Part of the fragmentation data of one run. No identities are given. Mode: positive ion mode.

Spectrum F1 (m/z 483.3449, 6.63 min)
+++ [20-100%]: 483.346
++ [5-20%]: 481.330
+ [0-5%]: 104.114,119.094,126.028,145.107,149.102,161.138,184.079,308.301,309.303,333.244,397.278,446.287

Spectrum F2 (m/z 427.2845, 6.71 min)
+++ [20-100%]: 149.102,427.285
++ [5-20%]: 85.035,189.133,337.210,355.219,424.344,425.347
+ [0-5%]: 119.092,133.106,144.108,150.105,175.116,203.145

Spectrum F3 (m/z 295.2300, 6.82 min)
+++ [20-100%]: 79.063,81.041,81.077,91.061,93.077,95.092,105.075,107.092,133.106,135.123,151.117,165.131,179.147,277.220

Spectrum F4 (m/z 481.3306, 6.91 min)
+++ [20-100%]: 481.331
++ [5-20%]: 104.113,165.096,184.080,187.044,317.247
+ [0-5%]: 86.102,125.005,149.102,181.031,224.095,240.105,318.252,479.311

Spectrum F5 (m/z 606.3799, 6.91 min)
+++ [20-100%]: 570.369,606.380
++ [5-20%]: 131.076,570.871,571.370
+ [0-5%]: 103.082,175.137,199.028,230.124,317.213,355.222,571.879,603.391,604.386

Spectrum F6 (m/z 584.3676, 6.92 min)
+++ [20-100%]: 548.357,584.367
++ [5-20%]: 131.077,548.859,549.360
+ [0-5%]: 103.082,117.097,132.082,133.090,189.116,201.101,230.120,549.857,581.438

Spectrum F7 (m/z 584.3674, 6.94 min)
+++ [20-100%]: 548.358,584.367
++ [5-20%]: 131.077,548.857
+ [0-5%]: 103.082,117.097,175.138,201.101,230.124,549.360,549.867,555.365,581.440,582.438

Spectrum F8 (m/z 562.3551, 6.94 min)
+++ [20-100%]: 526.343,562.354
++ [5-20%]: 131.076,526.846
+ [0-5%]: 103.082,117.097,147.121,175.136,201.099,313.205,403.232,527.347,559.354,560.371

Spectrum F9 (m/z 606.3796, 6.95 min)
+++ [20-100%]: 606.380
++ [5-20%]: 131.076,570.368,570.871
+ [0-5%]: 81.039,103.083,117.097,199.026,233.179,337.235,571.372,577.376,603.354,603.391

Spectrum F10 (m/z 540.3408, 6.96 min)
+++ [20-100%]: 540.340
++ [5-20%]: 504.331,504.831
+ [0-5%]: 117.097,131.076,132.108,175.138,242.287,303.146,361.185,477.268,505.333,511.338,511.838

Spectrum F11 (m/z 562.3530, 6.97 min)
+++ [20-100%]: 562.353
++ [5-20%]: 526.345,526.842
+ [0-5%]: 103.083,117.096,131.076,175.139,201.100,347.174,405.213,527.345,533.351,533.852,560.354

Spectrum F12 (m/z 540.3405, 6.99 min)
+++ [20-100%]: 540.340
+ [0-5%]: 117.098,131.075,132.107,175.138,242.289,303.146,361.185,477.267,504.332,504.833,511.338,511.840,535.305

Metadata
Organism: Mus musculus
Instrument: impact
Time: day 21 post-infection
Health: Chagas disease (infected)
Extract: 50% methanol
Infection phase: post
Material: feces
Latitude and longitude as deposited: 32.84 N, 117.26 W
Method: LC-MS C18 positive ESI, maXis Impact
Treatment: Trypanosoma cruzi infection (CL+Luc)
